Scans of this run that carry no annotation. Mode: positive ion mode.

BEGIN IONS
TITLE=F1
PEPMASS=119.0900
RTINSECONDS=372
56.9428 48
57.0705 44
72.9378 172
78.9975 84
90.0222 24
90.9477 161
91.0545 999
92.0578 29
97.0080 25
102.0136 34
END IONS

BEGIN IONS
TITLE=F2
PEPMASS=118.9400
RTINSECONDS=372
56.9429 84
72.9377 197
77.0234 34
78.9975 26
79.0547 29
90.9480 167
91.0545 999
92.0578 36
102.0134 21
118.9430 71
END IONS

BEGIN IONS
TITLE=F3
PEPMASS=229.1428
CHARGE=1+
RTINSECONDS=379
95.0859 166
99.0815 60
108.0444 110
113.9636 999
137.0959 68
148.8134 74
151.0259 69
195.1382 70
211.9327 82
229.1394 104
END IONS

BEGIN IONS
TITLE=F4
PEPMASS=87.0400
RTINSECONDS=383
56.9654 247
60.0814 158
70.0657 999
END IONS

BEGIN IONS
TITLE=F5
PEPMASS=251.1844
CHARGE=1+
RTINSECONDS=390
57.0341 38
59.0498 367
90.0189 37
98.9845 51
101.0598 48
120.0567 149
138.0562 41
149.0230 999
170.9321 37
194.9416 43
END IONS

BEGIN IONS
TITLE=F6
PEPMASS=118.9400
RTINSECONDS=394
72.9377 177
76.0259 29
77.0235 40
78.9971 31
90.9479 50
91.0545 999
97.0076 46
100.1118 30
102.0132 49
113.9346 27
END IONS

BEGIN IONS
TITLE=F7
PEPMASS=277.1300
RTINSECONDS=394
105.0185 43
111.0078 33
114.0911 71
115.0389 154
129.0179 187
133.0492 106
139.0023 36
157.0491 999
158.0533 48
185.0444 28
END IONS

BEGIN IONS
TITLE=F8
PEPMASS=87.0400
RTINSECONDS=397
56.9652 132
59.0496 224
70.0656 999
72.9197 138
END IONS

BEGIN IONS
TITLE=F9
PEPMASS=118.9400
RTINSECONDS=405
72.9377 198
76.0261 42
77.0232 36
78.9975 46
90.9481 148
91.0545 999
92.0579 38
97.0083 51
100.9563 38
102.0135 31
END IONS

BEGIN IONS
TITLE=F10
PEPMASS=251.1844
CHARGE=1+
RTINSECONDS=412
59.0498 296
86.9220 23
98.9843 55
101.0600 45
120.0569 150
122.9882 24
149.0229 999
165.8368 26
177.0546 30
194.9399 38
END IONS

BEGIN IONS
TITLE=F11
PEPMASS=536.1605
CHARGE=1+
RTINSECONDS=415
73.0473 175
149.0450 473
167.0549 98
181.8574 88
192.1384 80
238.1382 78
281.0525 414
291.6791 138
299.0613 999
344.9742 142
END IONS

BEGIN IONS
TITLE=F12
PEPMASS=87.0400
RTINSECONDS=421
56.9654 148
60.0812 166
70.0655 999
72.9207 109
END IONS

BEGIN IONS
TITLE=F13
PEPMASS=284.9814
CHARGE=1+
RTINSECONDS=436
62.9999 96
96.0446 999
98.9842 79
110.0059 135
124.9995 78
128.0164 598
157.9728 152
161.0958 92
164.9844 98
222.9689 88
END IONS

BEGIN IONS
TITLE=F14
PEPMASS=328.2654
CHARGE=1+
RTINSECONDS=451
75.0266 216
93.0371 107
98.9844 999
117.0729 38
214.7969 33
236.8773 42
246.8619 48
254.0493 33
264.8716 120
291.6817 31
END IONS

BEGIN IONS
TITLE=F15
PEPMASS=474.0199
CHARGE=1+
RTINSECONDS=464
62.9835 36
111.9351 49
112.9625 36
144.9437 44
402.9623 999
403.9623 268
404.9414 193
END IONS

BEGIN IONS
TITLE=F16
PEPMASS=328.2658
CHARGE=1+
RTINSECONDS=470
75.0265 327
93.0369 106
98.9844 999
114.0913 27
117.0730 42
218.8664 33
264.8729 106
268.9773 35
286.2190 23
304.2275 31
END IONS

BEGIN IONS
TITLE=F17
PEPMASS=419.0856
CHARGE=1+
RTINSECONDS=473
75.0265 48
90.0241 45
108.0445 999
149.0235 159
248.9468 48
276.1530 44
276.2074 49
326.0281 175
409.9070 45
419.0823 80
END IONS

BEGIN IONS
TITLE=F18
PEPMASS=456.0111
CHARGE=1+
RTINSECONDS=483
249.7538 50
270.2972 59
402.9637 999
403.9644 276
404.9433 302
END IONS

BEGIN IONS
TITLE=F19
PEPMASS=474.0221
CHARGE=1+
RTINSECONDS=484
344.9757 47
402.9630 999
403.9630 346
404.9414 129
405.9423 26
END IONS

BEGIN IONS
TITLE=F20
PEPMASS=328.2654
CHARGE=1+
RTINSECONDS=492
75.0266 763
93.0369 287
98.9844 999
114.0921 30
117.0733 159
255.1473 28
268.2622 215
286.2187 44
293.0500 31
304.2306 126
END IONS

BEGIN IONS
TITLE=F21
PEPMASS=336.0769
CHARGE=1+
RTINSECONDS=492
114.0914 106
149.0229 134
177.0544 39
229.0027 87
268.9775 999
269.9781 138
285.0088 719
285.0386 38
286.0085 140
288.9712 26
END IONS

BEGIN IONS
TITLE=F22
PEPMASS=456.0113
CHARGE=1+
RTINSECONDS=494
113.9332 20
399.1000 24
402.9629 999
403.9147 30
403.9627 270
404.9406 201
405.9434 78
422.9516 22
END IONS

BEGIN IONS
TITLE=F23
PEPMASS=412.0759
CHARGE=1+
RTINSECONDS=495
76.0776 48
145.9205 51
148.8124 72
268.9778 999
330.7669 69
344.9749 833
345.9730 114
END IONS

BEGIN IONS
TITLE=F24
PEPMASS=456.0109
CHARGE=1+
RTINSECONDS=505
402.9631 999
403.9633 320
404.9427 116
405.9408 33
END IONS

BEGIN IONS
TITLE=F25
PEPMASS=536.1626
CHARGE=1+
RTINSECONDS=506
73.0472 118
104.1070 290
149.0448 405
167.0551 243
184.0728 594
281.0493 418
291.6839 96
299.0602 999
344.9733 126
415.0386 78
END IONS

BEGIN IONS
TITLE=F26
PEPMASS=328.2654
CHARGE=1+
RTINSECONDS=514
75.0266 999
76.0261 32
93.0369 358
98.9843 438
117.0729 213
286.2186 103
304.2287 176
END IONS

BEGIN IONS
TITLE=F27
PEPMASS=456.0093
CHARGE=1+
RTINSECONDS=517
402.9629 999
403.9630 252
404.9422 150
405.9438 35
END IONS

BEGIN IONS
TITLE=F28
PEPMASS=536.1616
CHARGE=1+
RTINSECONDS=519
73.0472 103
149.0447 307
167.0553 252
223.0647 68
281.0499 516
299.0612 999
300.0614 75
344.9740 109
361.2718 57
404.4788 64
END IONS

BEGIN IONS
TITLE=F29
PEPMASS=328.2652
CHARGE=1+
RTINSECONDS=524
75.0265 999
93.0369 319
98.9843 300
117.0729 209
286.2186 107
304.2287 174
END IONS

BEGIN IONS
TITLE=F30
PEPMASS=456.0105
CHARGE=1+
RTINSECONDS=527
402.9626 999
403.9635 212
404.9425 111
END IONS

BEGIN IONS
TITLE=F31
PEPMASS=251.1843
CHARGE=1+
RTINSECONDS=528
57.0344 22
59.0498 500
89.9823 27
98.9844 140
101.0598 119
113.9381 29
123.0804 37
130.9662 35
149.0229 999
150.0252 25
END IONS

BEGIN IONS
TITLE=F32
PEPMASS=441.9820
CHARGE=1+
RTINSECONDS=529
97.0641 20
113.9375 25
283.9721 28
348.8744 33
404.9612 999
405.9602 396
406.9386 339
407.9395 152
424.9496 37
END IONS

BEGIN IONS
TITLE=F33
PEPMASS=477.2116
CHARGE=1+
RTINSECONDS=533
74.0969 784
255.0578 37
271.2134 37
292.1684 41
294.8312 40
315.9812 40
344.1017 218
372.0961 999
372.2769 42
373.0984 160
END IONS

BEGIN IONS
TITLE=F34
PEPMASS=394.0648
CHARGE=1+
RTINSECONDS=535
90.0242 27
103.9512 27
115.9676 30
149.0228 45
268.9774 999
269.9770 173
344.9739 366
359.0274 168
END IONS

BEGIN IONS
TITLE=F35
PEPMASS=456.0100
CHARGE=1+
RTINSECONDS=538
402.9626 999
403.9630 264
404.9431 116
405.9398 30
END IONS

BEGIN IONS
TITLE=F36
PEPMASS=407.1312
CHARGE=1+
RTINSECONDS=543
318.1136 95
331.0836 172
344.1008 94
345.1044 125
346.1069 680
347.1098 115
372.0958 56
373.0990 95
374.1020 999
375.1044 175
END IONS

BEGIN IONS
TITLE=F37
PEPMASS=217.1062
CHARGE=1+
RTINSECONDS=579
69.0704 533
83.0495 218
89.0601 83
101.0599 99
111.0442 512
111.1169 301
155.0697 999
173.0804 915
199.0955 56
217.1047 965
END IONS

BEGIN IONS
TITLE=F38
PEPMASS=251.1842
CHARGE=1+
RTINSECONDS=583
56.9281 29
57.0341 43
59.0498 499
98.9842 157
101.0597 172
120.0574 53
149.0229 999
156.1255 32
177.0539 47
191.1783 43
END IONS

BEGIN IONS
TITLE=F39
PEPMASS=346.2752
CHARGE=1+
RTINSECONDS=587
75.0265 999
76.0260 30
93.0368 271
117.0729 205
230.2108 43
242.2289 50
286.2186 425
287.2210 61
304.2291 535
305.2316 80
END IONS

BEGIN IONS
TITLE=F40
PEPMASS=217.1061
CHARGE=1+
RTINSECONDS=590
69.0704 248
83.0496 121
101.0600 107
111.0439 395
111.1169 143
135.9269 58
155.0698 819
173.0803 852
199.0964 47
217.1047 999
END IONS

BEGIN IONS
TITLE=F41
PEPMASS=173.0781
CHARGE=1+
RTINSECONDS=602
67.0548 69
109.1012 112
129.8666 53
173.0784 999
END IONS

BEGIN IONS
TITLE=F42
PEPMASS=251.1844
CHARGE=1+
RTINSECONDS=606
52.0120 55
59.0500 481
98.9842 64
149.0228 999
236.1578 108
END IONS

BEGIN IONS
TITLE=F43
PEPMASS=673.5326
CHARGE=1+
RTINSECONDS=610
75.0265 999
93.0369 254
117.0729 403
286.2184 122
304.2287 248
328.2628 82
360.2383 25
END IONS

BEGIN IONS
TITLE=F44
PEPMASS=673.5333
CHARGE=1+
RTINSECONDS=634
75.0265 999
76.0260 22
93.0369 267
117.0730 407
286.2193 136
291.6931 20
304.2287 206
328.2670 83
END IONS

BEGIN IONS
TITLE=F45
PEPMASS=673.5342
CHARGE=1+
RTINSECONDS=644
75.0266 999
93.0369 221
117.0730 426
286.2190 134
304.2293 238
328.2642 129
END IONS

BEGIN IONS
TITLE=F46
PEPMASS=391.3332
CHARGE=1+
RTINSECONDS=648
75.0266 233
114.0917 86
115.8567 61
117.0734 111
149.0230 999
150.0265 71
186.2213 75
216.2287 57
304.2299 136
309.1535 70
END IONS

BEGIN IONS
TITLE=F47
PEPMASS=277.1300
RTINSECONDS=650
105.0183 48
111.0076 24
115.0388 175
129.0180 157
133.0495 101
139.0024 46
157.0491 999
158.0529 55
191.0213 21
END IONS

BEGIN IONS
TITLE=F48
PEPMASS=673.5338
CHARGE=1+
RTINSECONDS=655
75.0265 999
93.0369 277
117.0730 403
267.1220 20
286.2184 146
304.2295 252
323.1837 52
328.2651 111
END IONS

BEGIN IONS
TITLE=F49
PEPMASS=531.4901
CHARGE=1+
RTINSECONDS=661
71.0859 52
75.0265 271
113.9389 49
127.0768 47
179.9876 50
184.1570 58
185.1137 117
186.2212 999
191.8073 52
218.7781 49
END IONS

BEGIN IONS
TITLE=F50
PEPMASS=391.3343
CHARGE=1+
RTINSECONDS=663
57.0705 57
75.0267 359
117.0730 174
149.0229 999
186.2211 154
286.2194 64
299.1804 56
304.2285 85
305.2327 63
382.0718 51
END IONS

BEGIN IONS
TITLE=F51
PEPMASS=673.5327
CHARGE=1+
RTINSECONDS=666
75.0265 999
93.0369 255
117.0728 332
136.0445 26
286.2167 155
304.2292 225
328.2650 105
360.2355 36
455.7503 27
502.3293 23
END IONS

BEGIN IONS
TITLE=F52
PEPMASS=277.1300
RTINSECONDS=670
105.0185 34
115.0388 188
129.0179 157
133.0495 91
137.1432 25
139.0031 32
148.8136 26
157.0492 999
END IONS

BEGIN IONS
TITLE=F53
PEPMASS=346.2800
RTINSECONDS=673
75.0265 999
76.0261 42
93.0368 256
117.0729 306
230.2117 41
242.2297 43
286.2186 546
287.2211 72
304.2289 724
305.2308 86
END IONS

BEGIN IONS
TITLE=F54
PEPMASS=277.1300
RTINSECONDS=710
105.0184 31
114.0915 20
115.0389 169
129.0182 144
133.0495 114
139.0022 41
149.0240 29
157.0492 999
158.0528 24
END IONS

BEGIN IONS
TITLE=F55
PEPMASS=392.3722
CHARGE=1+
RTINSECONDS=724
57.0706 115
72.9197 68
79.9831 56
97.8738 49
114.0913 61
149.0228 928
150.0263 103
186.2211 999
258.9040 57
376.2603 112
END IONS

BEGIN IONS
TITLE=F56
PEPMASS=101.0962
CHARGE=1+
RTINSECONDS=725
59.0611 999
59.9381 85
74.0970 429
90.0255 120
END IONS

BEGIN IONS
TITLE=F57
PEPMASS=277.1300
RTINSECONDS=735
59.9897 25
72.9172 24
82.9610 32
115.0391 181
129.0183 145
133.0495 64
157.0492 999
158.0527 47
205.9164 29
237.7556 33
END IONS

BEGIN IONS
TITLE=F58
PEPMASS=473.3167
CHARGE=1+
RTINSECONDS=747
72.9205 62
105.8554 56
113.9390 71
114.0912 119
210.1651 66
305.1299 364
327.3955 92
361.1918 999
362.1954 122
398.3967 70
END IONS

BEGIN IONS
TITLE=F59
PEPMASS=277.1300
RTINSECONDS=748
107.1187 32
109.8853 37
115.0390 147
129.0182 165
133.0491 44
148.8144 46
157.0490 999
158.0529 59
END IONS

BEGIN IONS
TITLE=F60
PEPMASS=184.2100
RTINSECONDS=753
69.0452 202
75.0265 224
83.0858 25
90.0237 25
93.0370 103
111.0921 27
143.0631 629
167.0993 999
169.0791 51
184.2063 133
END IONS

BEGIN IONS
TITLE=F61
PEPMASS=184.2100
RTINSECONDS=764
69.0452 234
69.0703 49
75.0264 273
93.0369 120
143.0631 769
167.0993 999
169.0786 82
END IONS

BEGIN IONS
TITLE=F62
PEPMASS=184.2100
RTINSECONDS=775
69.0452 236
75.0265 226
93.0369 91
143.0631 671
167.0994 999
169.0790 74
END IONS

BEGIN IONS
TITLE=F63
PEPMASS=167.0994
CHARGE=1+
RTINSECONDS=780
73.0651 176
89.0598 137
111.0207 302
149.0228 96
151.0959 123
163.8300 79
167.0995 999
END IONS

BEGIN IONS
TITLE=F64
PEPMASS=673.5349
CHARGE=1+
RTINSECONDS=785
52.8953 38
75.0265 999
81.1078 53
90.0238 45
93.0368 231
113.0706 41
117.0731 400
148.8133 45
304.2301 191
328.2632 98
END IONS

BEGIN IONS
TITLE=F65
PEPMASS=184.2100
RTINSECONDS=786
69.0453 256
75.0265 276
93.0369 145
143.0631 801
167.0994 999
169.0786 94
END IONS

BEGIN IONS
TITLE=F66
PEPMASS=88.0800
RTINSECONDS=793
51.9926 69
70.0656 186
88.0760 999
END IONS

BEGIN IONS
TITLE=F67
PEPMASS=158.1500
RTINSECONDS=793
86.0357 89
102.0914 196
158.1534 999
END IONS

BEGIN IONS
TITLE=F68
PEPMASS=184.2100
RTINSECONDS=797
69.0452 309
69.0704 44
75.0265 330
93.0370 142
97.1012 21
143.0631 876
167.0994 999
169.0784 101
END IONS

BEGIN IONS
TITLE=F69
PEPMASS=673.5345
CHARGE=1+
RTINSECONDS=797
75.0265 999
93.0368 247
117.0728 418
239.3021 48
286.2198 203
304.2303 224
328.2669 93
404.7697 54
492.9906 64
586.7336 64
END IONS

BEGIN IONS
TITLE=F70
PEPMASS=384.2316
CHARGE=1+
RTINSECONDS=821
186.2216 126
301.1415 84
304.2293 77
328.2649 514
329.2677 103
338.3398 999
339.3439 225
346.2756 556
347.2785 127
368.2570 207
END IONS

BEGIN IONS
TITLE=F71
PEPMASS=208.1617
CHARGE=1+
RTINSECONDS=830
59.0498 340
66.0512 42
73.0653 999
74.0688 113
END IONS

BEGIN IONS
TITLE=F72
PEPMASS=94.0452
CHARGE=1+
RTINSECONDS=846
61.0165 51
62.0244 88
67.0546 63
71.0296 999
72.0285 70
80.0348 282
82.0142 302
90.0223 60
END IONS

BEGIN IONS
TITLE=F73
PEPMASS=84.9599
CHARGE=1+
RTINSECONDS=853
54.9549 901
79.8683 999
END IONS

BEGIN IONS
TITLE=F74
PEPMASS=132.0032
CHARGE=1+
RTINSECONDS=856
72.9376 147
78.9993 45
88.0045 999
89.0022 413
97.0097 459
98.0074 193
98.9614 57
113.9636 147
115.9640 847
117.9594 360
END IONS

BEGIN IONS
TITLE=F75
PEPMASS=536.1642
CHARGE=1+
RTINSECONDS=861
73.0475 108
149.0448 303
167.0553 89
185.2151 81
257.0678 83
281.0512 486
299.0600 999
344.9737 109
359.0274 128
373.8672 89
END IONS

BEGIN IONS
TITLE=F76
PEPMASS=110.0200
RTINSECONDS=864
69.0704 23
72.9376 196
77.9992 84
87.0043 999
88.0045 130
90.9480 82
96.0095 110
97.0098 66
END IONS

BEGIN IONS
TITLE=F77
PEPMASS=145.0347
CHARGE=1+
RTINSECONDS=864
62.9296 46
78.9974 46
81.0704 45
85.9458 120
103.9557 217
104.0087 298
121.9659 146
122.0190 999
126.9556 65
126.9717 245
END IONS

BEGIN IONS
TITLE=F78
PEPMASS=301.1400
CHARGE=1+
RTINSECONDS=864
188.8777 204
206.8873 999
208.8824 280
218.8679 297
219.8979 99
224.8970 456
236.8775 889
237.9078 283
254.8874 336
301.1397 117
END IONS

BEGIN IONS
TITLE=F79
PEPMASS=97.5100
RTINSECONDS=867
55.0548 43
56.0500 34
56.9653 183
71.9408 64
72.9376 571
78.9975 69
79.0546 166
87.0044 999
90.9481 280
96.0095 155
END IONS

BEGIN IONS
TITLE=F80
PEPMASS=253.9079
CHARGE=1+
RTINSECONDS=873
72.9376 117
111.9845 138
113.9638 551
170.0259 147
207.0313 124
212.0372 829
213.9225 128
214.0166 137
230.0469 999
231.0508 115
END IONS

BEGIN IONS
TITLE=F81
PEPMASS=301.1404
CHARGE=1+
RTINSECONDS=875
188.8759 68
206.8872 502
208.8824 345
218.8677 279
224.8979 269
226.8931 91
236.8776 999
237.9082 237
254.8871 462
301.1410 98
END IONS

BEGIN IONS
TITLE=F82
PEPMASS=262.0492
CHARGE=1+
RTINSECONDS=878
114.0911 175
131.0004 99
155.9740 101
175.0263 401
176.0010 303
177.0038 96
191.0364 369
217.0523 356
220.9061 999
235.0612 653
END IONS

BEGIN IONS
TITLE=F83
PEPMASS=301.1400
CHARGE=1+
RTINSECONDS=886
188.8769 85
206.8872 722
208.8824 439
218.8672 267
224.8980 203
226.8938 182
236.8774 999
237.9084 224
254.8880 538
301.1408 201
END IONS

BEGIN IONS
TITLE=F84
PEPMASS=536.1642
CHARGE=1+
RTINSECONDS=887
73.0473 225
103.8706 62
149.0448 154
151.0768 68
167.0553 114
271.3202 80
281.0508 376
299.0602 999
344.9756 370
369.9884 82
END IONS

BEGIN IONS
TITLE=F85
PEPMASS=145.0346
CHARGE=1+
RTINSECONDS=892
78.9973 42
81.0702 52
85.9457 75
100.1123 24
103.9555 81
104.0087 284
121.9661 51
122.0190 999
126.9556 51
126.9717 179
END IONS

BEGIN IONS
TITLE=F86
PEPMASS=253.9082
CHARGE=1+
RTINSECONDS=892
98.9846 110
113.9641 714
148.8159 101
197.1171 98
202.8748 96
207.0323 169
212.0366 621
230.0473 999
231.0509 180
235.8712 99
END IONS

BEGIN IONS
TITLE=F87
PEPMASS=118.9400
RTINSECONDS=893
60.9870 23
72.0808 23
72.9376 41
78.9974 145
90.9482 44
91.0545 999
97.0081 89
100.1122 31
102.0131 141
115.9640 21
END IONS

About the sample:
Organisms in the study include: Bacteria, Fungi
MS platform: Q Exactive Plus
Study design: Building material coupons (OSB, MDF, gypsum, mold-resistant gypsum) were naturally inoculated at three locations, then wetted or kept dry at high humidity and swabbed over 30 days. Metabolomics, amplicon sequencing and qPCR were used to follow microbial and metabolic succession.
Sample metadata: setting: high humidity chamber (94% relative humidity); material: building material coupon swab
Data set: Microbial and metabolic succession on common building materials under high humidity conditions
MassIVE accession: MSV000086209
